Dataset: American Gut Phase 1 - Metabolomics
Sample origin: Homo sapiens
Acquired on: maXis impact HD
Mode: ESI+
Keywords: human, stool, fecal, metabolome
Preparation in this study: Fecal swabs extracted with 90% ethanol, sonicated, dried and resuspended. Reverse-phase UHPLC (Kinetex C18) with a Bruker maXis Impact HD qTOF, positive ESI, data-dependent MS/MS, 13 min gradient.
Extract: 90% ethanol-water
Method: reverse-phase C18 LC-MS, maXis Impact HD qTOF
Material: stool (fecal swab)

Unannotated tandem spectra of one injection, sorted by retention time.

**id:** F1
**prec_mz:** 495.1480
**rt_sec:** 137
# m/z	интенсивность
158.8447	7
200.8825	4
229.1364	7
229.9816	4
259.1122	5
290.1068	7
312.9043	4
316.0725	4
334.8336	4
340.1659	7
343.1541	6
375.1966	14
376.9623	8
415.1986	4
450.8964	4
457.1528	5
493.1662	10
495.1480	100
$$$$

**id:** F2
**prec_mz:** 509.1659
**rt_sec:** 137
# m/z	интенсивность
171.0652	5
173.9173	5
195.0688	4
212.1240	4
225.0509	4
231.0199	4
241.0539	5
326.1452	4
351.0903	4
370.0938	6
406.9801	5
426.8040	4
429.1512	4
434.8846	4
476.0046	4
489.2045	7
506.3329	4
509.1636	100
$$$$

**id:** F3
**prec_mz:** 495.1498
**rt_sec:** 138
# m/z	интенсивность
140.1073	4
222.0772	5
239.0948	4
257.0849	3
259.0943	3
261.1079	4
266.1099	4
315.1542	5
339.1171	5
357.1022	4
363.8781	4
372.9760	4
375.1968	10
404.8978	4
415.2404	4
461.2113	6
478.2083	4
495.1465	100
$$$$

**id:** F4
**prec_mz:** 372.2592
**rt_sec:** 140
# m/z	интенсивность
89.0589	32
133.0856	23
177.1133	18
193.0692	14
202.1264	11
221.0104	10
245.9497	9
250.9628	12
258.9037	8
264.9877	10
277.1298	9
307.9927	10
327.2027	99
328.2122	17
337.1471	8
351.1478	10
353.9580	12
372.2629	100
$$$$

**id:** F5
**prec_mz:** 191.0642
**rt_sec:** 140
# m/z	интенсивность
89.0568	5
116.9668	7
119.9502	7
123.9658	4
126.0450	23
138.0405	11
144.9603	5
147.0386	27
150.9599	7
158.9750	7
160.0463	8
168.0525	7
169.0509	30
176.9814	4
179.0048	13
182.0577	8
189.0995	4
191.0649	100
$$$$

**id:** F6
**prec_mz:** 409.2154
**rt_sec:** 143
# m/z	интенсивность
81.0713	11
180.0753	10
189.0308	12
191.1223	14
213.1158	9
232.0356	11
236.0043	9
251.0822	12
306.0278	16
308.9601	16
321.0566	13
323.1371	10
341.2356	14
351.0629	11
388.7997	12
391.1936	100
406.6887	12
407.1929	54
$$$$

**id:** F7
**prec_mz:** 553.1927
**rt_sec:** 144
# m/z	интенсивность
176.0421	8
213.1231	7
239.0916	10
253.0779	6
283.9622	6
306.1601	5
322.0879	7
350.0853	6
393.9214	8
506.5024	7
508.9170	7
510.5264	7
533.2164	7
534.1579	7
537.2372	6
551.1603	10
551.3796	7
553.1957	100
$$$$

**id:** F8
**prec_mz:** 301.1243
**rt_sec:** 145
# m/z	интенсивность
83.0792	9
115.0708	9
116.0683	9
125.0951	7
143.1194	9
163.0297	7
164.9719	13
185.1304	7
219.1484	8
233.0662	8
253.8763	8
263.1343	8
265.1201	8
283.1776	8
299.1848	9
299.2488	7
301.1276	100
$$$$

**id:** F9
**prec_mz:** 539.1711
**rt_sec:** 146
# m/z	интенсивность
140.0647	12
151.1158	5
170.0911	5
193.9427	11
202.9850	6
274.9034	6
286.9661	6
312.9102	5
377.1452	8
378.1396	10
418.9543	6
419.2228	16
420.2221	5
425.9323	8
433.9274	6
439.2377	12
537.1932	5
539.1745	100
$$$$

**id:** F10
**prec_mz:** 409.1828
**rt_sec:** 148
# m/z	интенсивность
197.0844	2
349.1834	9
350.1873	5
407.1874	76
409.1846	100
$$$$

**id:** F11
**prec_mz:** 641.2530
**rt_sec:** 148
# m/z	интенсивность
89.0601	18
133.0857	22
134.0900	3
156.0112	10
177.1112	11
221.1385	4
271.0316	12
371.2273	100
372.2335	14
$$$$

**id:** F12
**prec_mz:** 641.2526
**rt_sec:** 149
# m/z	интенсивность
89.0604	19
133.0856	23
156.0118	13
177.1120	11
221.1373	4
271.0318	15
371.2277	100
372.2315	17
$$$$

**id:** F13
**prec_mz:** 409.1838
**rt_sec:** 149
# m/z	интенсивность
349.1842	13
350.1881	2
407.1888	100
409.1863	10
$$$$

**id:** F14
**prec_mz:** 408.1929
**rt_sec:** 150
# m/z	интенсивность
349.1836	61
350.1873	11
408.1918	100
$$$$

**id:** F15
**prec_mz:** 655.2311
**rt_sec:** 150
# m/z	интенсивность
87.0476	5
89.0591	9
103.0377	16
131.0686	4
133.0856	4
134.0914	3
147.0667	5
156.0118	17
157.0114	3
158.0103	3
177.1106	4
219.0464	3
271.0325	25
272.0326	5
368.2043	2
385.2074	100
386.2079	16
387.1800	3
$$$$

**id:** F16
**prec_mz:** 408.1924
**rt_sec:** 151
# m/z	интенсивность
349.1830	54
350.1885	10
408.1925	100
$$$$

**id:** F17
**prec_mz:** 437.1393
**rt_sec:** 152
# m/z	интенсивность
207.0568	6
210.0659	5
233.0684	4
243.0609	6
260.1163	4
267.0241	4
282.8990	5
324.1519	4
333.0416	4
335.1432	4
352.9401	4
363.1562	5
377.9958	4
379.1356	13
411.0118	5
420.1607	4
435.2250	12
437.1375	100
$$$$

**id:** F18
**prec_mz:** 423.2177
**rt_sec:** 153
# m/z	интенсивность
305.1558	3
363.1622	15
364.1674	2
421.1682	100
423.2223	10
$$$$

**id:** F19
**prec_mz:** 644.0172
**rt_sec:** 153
# m/z	интенсивность
174.9652	31
208.8648	28
210.9837	26
261.1359	23
285.0124	26
325.0737	25
357.0162	25
454.1997	26
479.2285	20
520.0801	24
521.9998	23
602.0067	39
621.0152	24
626.2926	24
628.0002	23
641.0071	34
641.2490	100
642.2588	31
$$$$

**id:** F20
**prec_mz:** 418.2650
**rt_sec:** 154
# m/z	интенсивность
87.0428	14
95.0987	7
103.0393	100
103.0753	18
133.0871	18
177.1069	8
180.1207	7
191.0881	12
235.1242	16
251.1471	7
279.1432	7
319.1696	11
353.1824	22
354.1820	16
363.1690	52
399.1843	46
416.1552	7
416.2159	27
$$$$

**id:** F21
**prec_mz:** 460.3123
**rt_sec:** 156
# m/z	интенсивность
83.0477	3
99.0430	4
133.0881	7
145.0264	4
149.0452	3
151.0390	5
177.1148	16
178.1108	3
195.0580	6
273.0927	3
318.3632	4
328.2225	3
328.2890	3
371.2199	3
415.2536	43
416.2567	17
439.2100	13
460.3109	100
$$$$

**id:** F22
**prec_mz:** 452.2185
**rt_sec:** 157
# m/z	интенсивность
393.2101	53
394.2135	9
452.2185	100
$$$$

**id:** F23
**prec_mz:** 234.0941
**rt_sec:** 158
# m/z	интенсивность
103.0362	3
126.0247	3
146.0401	8
147.0408	6
148.0583	6
151.0629	3
152.9779	3
158.9754	3
161.0656	31
161.1331	3
168.0633	3
171.0615	3
174.0694	5
183.0783	13
205.0649	3
205.0910	22
208.0662	4
234.0945	100
$$$$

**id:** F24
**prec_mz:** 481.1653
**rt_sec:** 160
# m/z	интенсивность
87.0440	4
172.9552	5
213.0033	4
221.0728	7
226.8363	4
233.0630	4
256.7119	5
312.0527	4
351.1051	4
371.9633	4
423.1595	5
423.2334	8
460.3348	5
467.2138	8
478.2432	4
479.0417	5
479.2507	35
481.1647	100
$$$$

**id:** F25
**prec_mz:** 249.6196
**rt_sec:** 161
# m/z	интенсивность
139.0530	13
145.0185	16
161.0656	24
163.0278	19
174.0724	11
176.0813	6
181.0399	12
183.0779	35
189.0416	10
196.0851	6
205.0919	33
207.0526	41
208.0545	6
218.1015	13
225.0644	6
227.1036	100
233.0704	39
234.0738	6
$$$$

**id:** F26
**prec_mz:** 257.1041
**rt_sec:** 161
# m/z	интенсивность
89.0598	12
136.0340	10
138.0306	22
147.0375	16
160.0469	41
160.9900	24
169.0464	9
176.9828	14
178.9989	17
180.0080	12
182.0539	17
204.0794	12
205.0151	27
205.0823	10
223.0329	10
248.0328	10
249.0402	62
257.1049	100
$$$$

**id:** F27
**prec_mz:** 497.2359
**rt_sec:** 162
# m/z	интенсивность
437.2336	11
438.2376	4
495.2411	93
497.2362	100
$$$$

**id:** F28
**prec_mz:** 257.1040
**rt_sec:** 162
# m/z	интенсивность
133.0884	9
134.0298	11
138.0347	19
145.0121	9
146.0427	11
147.0388	58
148.0327	10
160.0442	34
176.9876	9
177.0434	10
179.0032	10
182.0589	32
187.0040	9
204.0743	17
205.0155	17
226.0867	10
235.0921	13
257.1031	100
$$$$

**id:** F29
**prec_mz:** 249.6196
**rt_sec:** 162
# m/z	интенсивность
89.0597	11
139.0525	10
145.0163	14
148.0571	9
152.0621	7
161.0652	38
163.0281	15
174.0690	14
181.0352	8
183.0789	24
189.0427	14
196.0862	12
205.0920	45
207.0538	32
218.0971	6
225.0623	9
227.1035	100
233.0710	16
$$$$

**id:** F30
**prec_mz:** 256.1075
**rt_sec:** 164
# m/z	интенсивность
139.0529	10
147.0393	15
148.0602	12
161.0716	8
168.0546	11
174.0765	6
177.0430	8
182.0590	5
183.0795	21
189.0500	4
196.0864	6
204.0858	5
205.0890	18
218.0990	6
225.0860	7
227.1074	10
251.0775	11
256.1071	100
$$$$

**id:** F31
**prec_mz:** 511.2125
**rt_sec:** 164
# m/z	интенсивность
393.2103	4
451.2152	16
452.2195	3
509.2208	100
511.2161	18
$$$$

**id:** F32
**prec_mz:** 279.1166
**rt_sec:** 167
# m/z	интенсивность
120.0787	12
138.0338	22
147.0381	65
148.0384	10
149.0317	8
160.0448	23
160.9909	13
179.0059	17
181.0616	12
182.0600	28
202.9990	8
204.0727	46
205.0160	18
235.0878	9
248.0365	8
249.0430	31
257.1013	15
279.1171	100
$$$$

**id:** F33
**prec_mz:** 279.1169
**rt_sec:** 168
# m/z	интенсивность
137.0365	16
138.0357	14
139.0305	17
146.0424	26
147.0386	47
160.0457	31
161.0636	18
178.9956	10
183.0792	29
195.0491	12
204.0737	48
205.0143	16
207.0515	14
225.0939	24
227.1049	28
231.0291	18
277.1032	14
279.1160	100
$$$$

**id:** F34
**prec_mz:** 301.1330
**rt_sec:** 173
# m/z	интенсивность
115.0752	25
138.0315	38
145.0184	28
147.0368	100
159.1190	40
160.0466	42
163.1135	31
182.0580	58
183.0793	36
193.1408	26
203.1413	56
204.0725	77
205.0859	24
207.0509	36
248.0342	30
249.0449	37
249.1088	25
301.1357	70
$$$$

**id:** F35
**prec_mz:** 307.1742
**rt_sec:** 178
# m/z	интенсивность
89.0597	93
117.0924	13
122.0665	14
132.0594	14
133.0856	68
134.0858	13
144.0764	100
166.0916	52
173.0808	12
177.1129	27
185.0492	11
188.1064	31
193.0642	23
219.0795	17
233.0697	13
254.1066	13
305.1457	14
307.1741	30
$$$$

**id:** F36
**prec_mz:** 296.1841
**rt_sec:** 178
# m/z	интенсивность
80.0531	7
87.0393	3
89.0600	100
102.0668	22
117.0925	3
124.0801	29
130.0882	3
133.0869	72
146.0948	3
147.0947	2
155.1001	4
164.1045	3
177.1122	22
199.1276	5
235.1215	4
256.0313	3
265.1614	4
283.1791	4
$$$$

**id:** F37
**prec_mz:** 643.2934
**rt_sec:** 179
# m/z	интенсивность
207.0486	3
234.0584	3
244.9520	4
251.0859	5
375.1165	3
449.0132	3
491.1614	3
523.0821	3
561.0010	3
583.2926	15
584.2969	6
602.0196	4
609.3088	3
622.1716	3
640.9973	4
641.2328	3
641.2994	88
643.2969	100
$$$$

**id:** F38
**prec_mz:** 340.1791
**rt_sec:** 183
# m/z	интенсивность
89.0598	6
111.1058	1
133.0874	2
134.0887	2
166.0408	1
166.0890	2
177.1144	1
195.0595	1
205.0903	1
210.1172	3
212.1212	1
250.0782	1
294.1543	1
330.1914	3
330.6957	2
337.1645	1
338.6699	2
340.1793	100
$$$$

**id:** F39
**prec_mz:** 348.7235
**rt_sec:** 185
# m/z	интенсивность
80.0548	11
89.0599	100
90.0628	7
102.0689	13
124.0813	15
131.0688	7
133.0858	92
134.0897	6
144.0777	18
155.0996	22
166.0896	17
177.1130	51
188.1027	7
199.1257	16
221.1404	15
265.1677	8
340.2076	13
347.1686	6
$$$$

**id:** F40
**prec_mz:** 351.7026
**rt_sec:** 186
# m/z	интенсивность
80.0537	4
89.0596	100
90.0632	5
131.0717	3
133.0858	59
134.0877	5
144.0777	55
166.0895	40
177.1132	22
178.1147	6
188.1030	24
210.1150	10
221.1393	17
222.1471	3
232.1326	6
265.1628	6
283.1757	8
309.1840	3
$$$$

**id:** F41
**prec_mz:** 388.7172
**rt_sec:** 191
# m/z	интенсивность
80.0552	40
87.0422	30
89.0597	100
103.0360	50
131.0743	31
133.0872	68
163.0973	57
166.0887	74
168.0566	28
173.0835	31
178.1167	31
188.1052	26
208.1366	26
217.1095	47
261.1364	49
331.2160	29
380.2056	26
387.1971	38
$$$$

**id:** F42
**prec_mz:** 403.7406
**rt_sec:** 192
# m/z	интенсивность
89.0594	100
90.0628	8
133.0856	65
144.0771	28
146.0950	7
166.0918	35
177.1116	41
188.1033	51
199.1220	11
207.0550	9
210.1172	23
221.1356	11
232.1302	27
243.1574	7
384.2365	27
384.7372	11
395.2262	61
395.7296	17
$$$$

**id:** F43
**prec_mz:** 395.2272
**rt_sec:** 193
# m/z	интенсивность
89.0602	100
90.0643	10
102.0682	5
117.0902	6
124.0809	10
133.0854	85
144.0782	47
155.0995	13
166.0904	25
175.0938	6
177.1115	57
188.1033	29
210.1191	7
221.1391	12
232.1298	5
283.1768	7
384.2354	6
395.2251	5
$$$$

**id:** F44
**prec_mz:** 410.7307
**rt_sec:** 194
# m/z	интенсивность
89.0608	100
90.0631	17
103.0395	92
133.0874	76
151.0716	25
166.0900	34
177.1137	21
188.1044	88
203.0786	20
210.1151	23
232.1236	27
235.1128	32
253.1254	19
254.1361	28
283.1464	18
402.2203	60
402.7184	27
409.1507	25
$$$$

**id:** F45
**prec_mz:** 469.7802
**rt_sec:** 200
# m/z	интенсивность
89.0598	100
133.0851	74
144.0769	19
155.1016	11
166.0910	21
177.1126	48
188.1033	23
210.1144	24
221.1380	34
232.1300	16
243.1538	13
254.1430	16
265.1627	11
276.1564	10
450.2737	29
450.7734	14
461.2661	43
461.7690	14
$$$$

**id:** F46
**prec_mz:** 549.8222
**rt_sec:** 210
# m/z	интенсивность
87.0454	12
89.0602	100
102.0692	10
131.0692	8
133.0852	97
134.0865	14
144.0791	15
166.0903	10
177.1128	38
188.1050	31
210.1187	16
221.1381	22
232.1286	16
243.1512	8
254.1456	15
265.1675	7
276.1570	10
283.1755	10
$$$$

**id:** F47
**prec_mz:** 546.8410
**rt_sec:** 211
# m/z	интенсивность
89.0596	61
90.0629	11
102.0671	31
103.0366	15
131.0697	16
133.0857	100
144.0771	8
155.1003	13
166.0896	25
175.0960	10
177.1107	40
188.1048	10
199.1268	11
221.1404	33
243.1496	26
265.1611	12
353.2210	11
545.2849	20
$$$$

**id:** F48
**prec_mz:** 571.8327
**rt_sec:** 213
# m/z	интенсивность
87.0451	9
89.0591	79
124.0836	9
133.0855	100
144.0790	31
166.0918	9
175.0923	8
177.1120	26
188.1055	25
210.1180	27
221.1375	21
232.1337	12
243.1438	9
265.1682	7
371.2264	8
560.3455	14
568.8568	11
569.3015	9
$$$$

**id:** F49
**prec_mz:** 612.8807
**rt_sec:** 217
# m/z	интенсивность
89.0607	90
133.0862	100
177.1116	50
178.1153	16
188.1043	15
199.1280	18
210.1201	21
221.1382	29
232.1313	21
243.1508	19
252.1596	14
254.1413	15
295.6906	16
344.1757	28
468.2502	36
593.3358	44
611.3340	61
612.8871	23
$$$$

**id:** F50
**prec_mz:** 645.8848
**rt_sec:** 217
# m/z	интенсивность
87.0463	7
89.0596	34
133.0867	43
144.0786	13
166.0897	10
177.1141	14
188.1063	12
221.1401	13
254.1459	6
342.1975	6
634.8921	10
635.4095	9
637.3738	19
637.8771	7
643.4052	25
643.9050	12
644.0127	12
645.8855	100
$$$$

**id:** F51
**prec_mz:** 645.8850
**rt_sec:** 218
# m/z	интенсивность
89.0602	63
133.0851	67
144.0772	13
166.0910	10
177.1140	24
188.1033	12
221.1349	11
232.1281	8
254.1469	8
634.8898	13
635.3967	16
635.9003	16
637.3817	38
637.8809	13
643.4046	42
643.9126	19
644.0109	16
645.8828	100
$$$$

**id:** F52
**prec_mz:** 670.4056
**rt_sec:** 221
# m/z	интенсивность
87.0450	8
89.0607	43
124.0792	10
133.0859	100
144.0786	9
155.1012	12
166.0879	9
177.1102	50
199.1293	10
221.1381	35
232.1317	9
234.1472	9
243.1523	24
265.1679	22
659.8958	13
667.3683	10
667.8973	33
668.3936	18
$$$$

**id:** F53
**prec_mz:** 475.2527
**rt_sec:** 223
# m/z	интенсивность
80.0556	10
87.0467	5
89.0603	28
102.0662	4
124.0803	7
133.0871	28
144.0794	5
146.0939	4
155.0999	6
166.0926	5
168.1062	4
177.1121	17
188.1043	11
210.1185	4
221.1374	13
243.1555	7
265.1660	4
475.2509	100
$$$$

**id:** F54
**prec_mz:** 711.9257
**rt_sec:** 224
# m/z	интенсивность
87.0450	36
89.0590	85
117.0902	22
124.0841	21
133.0881	52
144.0774	22
155.0971	34
176.0945	20
177.1108	78
193.1091	25
221.1364	20
254.1357	43
527.1981	19
701.4419	21
703.9106	31
709.4623	30
709.9520	76
711.9333	100
$$$$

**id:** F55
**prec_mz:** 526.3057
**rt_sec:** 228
# m/z	интенсивность
89.0597	100
124.0843	14
131.0700	15
133.0871	65
144.0775	30
155.1048	13
166.0906	53
175.0966	14
177.1109	45
188.1055	46
199.1241	13
210.1154	18
215.1288	27
219.1206	12
221.1394	32
232.1348	16
243.1495	14
254.1453	16
$$$$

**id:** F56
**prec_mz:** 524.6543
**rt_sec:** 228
# m/z	интенсивность
87.0451	25
89.0595	100
124.0767	16
133.0880	80
146.0936	21
166.0914	10
168.1076	13
177.1120	28
188.1025	19
191.7690	13
199.1270	31
210.1160	29
215.1225	10
221.1350	19
254.1410	14
265.1629	9
520.6368	18
520.9663	10
$$$$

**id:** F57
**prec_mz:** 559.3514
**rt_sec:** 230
# m/z	интенсивность
89.0589	11
166.0916	5
177.1133	8
197.1181	5
215.1281	100
216.1295	11
259.1553	16
260.1637	5
303.1854	23
347.2028	5
451.1209	4
523.3155	23
524.3151	6
541.3171	22
542.3443	5
557.3093	29
557.6434	31
559.3541	23
$$$$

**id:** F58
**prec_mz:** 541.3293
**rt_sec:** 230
# m/z	интенсивность
80.0548	16
89.0610	73
103.0358	11
124.0813	39
133.0852	100
155.1009	11
171.0978	11
175.0973	10
177.1130	78
188.1055	34
199.1269	16
210.1147	16
215.1283	69
221.1391	38
243.1539	19
298.1730	17
523.3124	18
524.3083	12
$$$$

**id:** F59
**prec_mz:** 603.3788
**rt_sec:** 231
# m/z	интенсивность
89.0612	7
133.0877	10
177.1154	5
189.1128	4
197.1225	3
215.1289	100
216.1300	6
241.1442	3
259.1541	16
303.1795	15
347.2086	6
419.2302	3
435.2510	3
567.3391	15
568.3452	4
585.3422	14
586.3480	3
603.3743	12
$$$$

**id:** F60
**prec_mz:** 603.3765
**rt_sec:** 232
# m/z	интенсивность
89.0596	13
115.0754	4
125.0957	4
133.0868	11
197.1169	5
215.1284	100
216.1310	10
241.1460	3
259.1528	20
303.1808	15
347.2066	4
391.2418	3
415.2598	3
567.3351	15
568.3382	3
585.3485	18
586.3495	7
603.3792	22
$$$$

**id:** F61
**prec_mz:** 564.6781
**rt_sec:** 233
# m/z	интенсивность
89.0614	100
102.0667	37
124.0840	37
131.0713	27
133.0875	75
134.0907	22
146.0897	22
155.1011	56
166.0884	25
173.0784	16
177.1133	61
210.1188	27
217.1202	21
221.1388	57
243.1484	18
254.1465	23
258.1352	18
309.1943	18
$$$$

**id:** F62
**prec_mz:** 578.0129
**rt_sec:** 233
# m/z	интенсивность
80.0546	24
87.0457	24
89.0598	82
102.0677	10
131.0693	10
133.0853	100
141.9442	10
144.0785	10
146.0934	14
155.0991	19
168.1049	14
177.1123	44
196.0815	9
199.1257	17
210.1193	12
212.1288	6
221.1426	17
485.2813	7
$$$$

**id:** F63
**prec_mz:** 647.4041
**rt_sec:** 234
# m/z	интенсивность
89.0617	14
115.0749	4
125.0964	6
133.0856	10
197.1154	7
215.1284	100
216.1314	16
221.1357	4
241.1460	4
259.1527	23
285.1638	3
303.1811	17
347.2083	5
523.3058	3
611.3622	6
629.3740	10
630.3725	3
647.4053	28
$$$$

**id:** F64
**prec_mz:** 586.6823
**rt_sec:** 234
# m/z	интенсивность
89.0607	88
133.0854	100
134.0882	18
144.0804	19
155.1034	21
166.0932	22
168.1067	19
177.1149	47
199.1283	16
215.1286	17
221.1365	43
232.1300	15
243.1537	34
254.1427	34
287.1717	25
309.1673	16
353.2226	15
584.6549	18
$$$$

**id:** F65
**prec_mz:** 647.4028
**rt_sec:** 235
# m/z	интенсивность
89.0594	4
133.0865	10
177.1095	4
197.1177	6
215.1283	100
216.1309	11
221.1358	3
241.1434	5
259.1542	11
260.1581	3
303.1816	11
347.2149	4
611.3700	9
612.3644	5
629.3756	10
630.3835	4
644.0162	8
647.4048	19
$$$$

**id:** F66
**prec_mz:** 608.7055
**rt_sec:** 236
# m/z	интенсивность
89.0613	62
102.0668	15
117.0929	12
124.0825	27
131.0726	13
133.0850	100
142.9512	12
146.0910	20
155.0985	23
177.1126	54
221.1416	12
230.1676	15
243.1542	25
265.1671	27
276.1562	22
320.1934	14
397.2159	12
584.6584	12
$$$$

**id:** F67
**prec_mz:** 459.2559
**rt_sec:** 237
# m/z	интенсивность
89.0597	13
102.0709	5
111.0705	9
124.0825	9
133.0865	13
168.1077	5
175.0701	5
177.1104	11
221.1369	5
223.1373	5
264.8486	5
293.1069	7
295.8639	5
347.0982	7
392.9663	5
412.0616	5
441.1198	4
459.2556	100
$$$$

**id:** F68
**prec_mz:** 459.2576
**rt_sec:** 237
# m/z	интенсивность
89.0604	12
124.0809	4
131.0741	6
133.0911	9
175.0955	7
177.1043	4
195.0816	4
215.1299	4
221.1368	6
261.1505	5
267.2162	4
376.2134	4
383.2016	5
401.2227	6
403.2272	6
405.2177	5
457.1989	4
459.2568	100
$$$$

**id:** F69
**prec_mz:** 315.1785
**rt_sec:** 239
# m/z	интенсивность
102.0917	5
148.0761	6
163.0814	8
195.0874	5
218.1319	6
222.9391	5
229.1270	10
257.1318	15
269.0817	6
271.1363	7
275.1714	6
281.1089	5
282.1699	5
299.1355	10
303.1386	6
313.1581	7
313.2325	5
315.1770	100
$$$$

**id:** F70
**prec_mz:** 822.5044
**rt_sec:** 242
# m/z	интенсивность
79.0584	7
133.0853	9
199.0933	7
215.0228	7
215.1286	85
216.1284	9
217.1294	10
221.1383	11
223.1298	8
259.1518	21
266.9458	7
303.1794	23
373.2241	7
375.1959	8
391.2314	13
595.5101	8
807.4916	6
822.5106	100
$$$$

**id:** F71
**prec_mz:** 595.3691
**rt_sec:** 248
# m/z	интенсивность
89.0580	9
125.0953	8
133.0833	8
142.0880	10
155.1037	9
175.1105	8
177.1153	8
199.1331	100
200.1387	25
287.1755	8
331.2096	10
368.1431	7
380.7326	8
431.2620	8
573.2093	7
592.3374	48
593.3190	10
593.3730	8
$$$$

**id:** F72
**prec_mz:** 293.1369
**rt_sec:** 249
# m/z	интенсивность
116.0805	10
143.1018	14
148.9966	9
159.0952	5
171.1194	6
173.0951	9
206.0236	9
207.0844	10
211.1300	5
228.9125	5
228.9980	6
233.1152	35
234.1337	7
235.9503	7
243.1656	9
275.1912	7
291.2707	6
293.1379	100
$$$$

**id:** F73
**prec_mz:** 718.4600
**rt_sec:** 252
# m/z	интенсивность
178.1068	10
181.0558	10
199.1342	100
200.1334	14
214.0809	10
239.1544	14
256.0281	10
260.0806	12
279.8432	11
341.2120	10
415.2499	10
522.2897	12
551.3085	14
672.3948	10
683.4133	13
697.5540	11
715.1313	10
718.4647	51
$$$$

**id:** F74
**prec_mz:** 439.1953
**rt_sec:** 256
# m/z	интенсивность
91.0503	9
99.0439	10
119.0830	9
177.1288	11
188.1040	13
199.1332	32
221.1272	14
237.1154	10
240.0274	10
259.1308	12
286.8560	9
289.1496	10
319.1503	15
379.1614	23
380.2345	14
433.1822	21
437.1764	25
439.1967	100
$$$$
